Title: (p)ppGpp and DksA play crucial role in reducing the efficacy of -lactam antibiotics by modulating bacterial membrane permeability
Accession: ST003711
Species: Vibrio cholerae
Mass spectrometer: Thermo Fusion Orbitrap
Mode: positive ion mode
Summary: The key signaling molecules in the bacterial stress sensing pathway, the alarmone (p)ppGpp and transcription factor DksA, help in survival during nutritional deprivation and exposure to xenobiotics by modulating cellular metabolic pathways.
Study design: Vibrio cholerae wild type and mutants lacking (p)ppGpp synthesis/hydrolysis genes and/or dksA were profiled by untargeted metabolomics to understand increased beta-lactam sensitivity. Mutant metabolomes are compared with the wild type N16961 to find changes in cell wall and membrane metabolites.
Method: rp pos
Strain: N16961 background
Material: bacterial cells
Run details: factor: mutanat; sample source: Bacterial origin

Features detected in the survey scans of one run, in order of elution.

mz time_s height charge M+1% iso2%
244.2271 492 1.5e4 - - -
205.0835 492 9.7e3 - - -
199.1324 492 8.8e3 - - -
121.0165 492 8.6e3 - - -
81.0172 492 6.0e3 - - -
226.1591 492 5.7e3 - - -
219.0276 492 5.0e3 - - -
176.9845 492 4.6e3 - - -
235.1905 492 3.7e3 - - -
273.1672 494 2.5e4 - - -
102.9704 496 3.3e4 - - -
247.0853 496 2.8e4 - - -
229.0506 496 2.3e4 - - -
180.1594 496 2.0e4 - - -
205.0471 496 1.4e4 - - -
273.0734 496 1.3e4 - - -
207.0686 496 8.5e3 - - -
145.1224 496 6.1e3 - - -
317.2436 496 5.4e3 - - -
373.1048 496 5.0e3 - - -
125.0962 497 3.2e4 - - -
201.1121 497 6.6e3 - - -
81.0530 497 6.6e3 - - -
158.9631 497 5.8e3 - - -
223.0941 499 3.3e4 - - -
169.1223 499 3.0e4 - - -
151.1118 499 3.0e4 - - -
107.0856 499 1.6e4 - - -
189.0892 499 9.2e3 - - -
181.0859 499 5.6e3 - - -
189.1122 501 2.6e4 - - -
203.1278 501 2.0e4 - - -
133.1013 501 1.3e4 - - -
171.1016 501 1.1e4 - - -
136.1050 501 7.8e3 - - -
93.0700 501 5.7e3 - - -
219.0997 501 5.1e3 - - -
136.0216 503 1.9e4 - - -
130.9630 503 1.7e4 - - -
163.0606 503 1.3e4 - - -
221.0784 503 1.1e4 - - -
209.1173 503 1.0e4 - - -
142.9494 503 7.2e3 - - -
311.2558 503 6.8e3 - - -
299.2469 503 4.7e3 - - -
129.0303 504 2.2e4 - - -
269.2110 504 1.1e4 - - -
177.0071 504 7.7e3 - - -
172.1332 504 6.8e3 - - -
179.1048 504 6.1e3 - - -
221.1164 504 6.0e3 - - -
134.0380 504 5.3e3 - - -
207.1369 504 5.3e3 - - -
229.1799 504 4.7e3 - - -
88.9686 504 4.5e3 - - -
306.2639 506 2.4e4 - - -
195.0992 506 2.3e4 - - -
202.0331 506 1.6e4 - - -
181.0711 506 1.0e4 - - -
173.1173 506 1.0e4 - - -
655.3823 506 1.0e4 - - -
151.0753 506 9.1e3 - - -
318.1444 506 6.7e3 - - -
155.0703 506 6.7e3 - - -
142.0350 506 5.7e3 - - -
345.1950 506 5.0e3 - - -
288.2533 508 3.3e4 - - -
229.1411 508 1.7e4 - - -
143.9591 508 5.9e3 - - -
192.0085 508 5.7e3 - - -
195.1016 508 4.6e3 - - -
205.9877 510 2.1e4 - - -
185.0804 510 7.1e3 - - -
283.1516 510 6.8e3 - - -
253.1051 510 5.8e3 - - -
178.9638 510 5.4e3 - - -
180.0512 511 2.7e4 - - -
107.9669 511 2.7e4 - - -
166.0355 511 1.1e4 - - -
159.9823 511 1.0e4 - - -
116.0529 511 7.4e3 - - -
144.9809 511 6.9e3 - - -
209.0784 511 6.3e3 - - -
212.0529 511 5.3e3 - - -
159.1016 511 5.1e3 - - -
161.9696 511 4.6e3 - - -
203.1063 511 4.4e3 - - -
141.9587 513 3.0e4 - - -
383.2641 513 6.5e3 - - -
241.1435 513 4.8e3 - - -
136.9896 515 2.6e4 - - -
104.9635 515 2.0e4 - - -
471.1263 515 1.8e4 - - -
154.9557 515 1.5e4 - - -
405.2461 515 1.5e4 - - -
257.0784 515 1.1e4 - - -
235.0956 515 1.1e4 - - -
159.9692 515 9.1e3 - - -
237.1824 515 8.0e3 - - -
156.9527 515 5.6e3 - - -
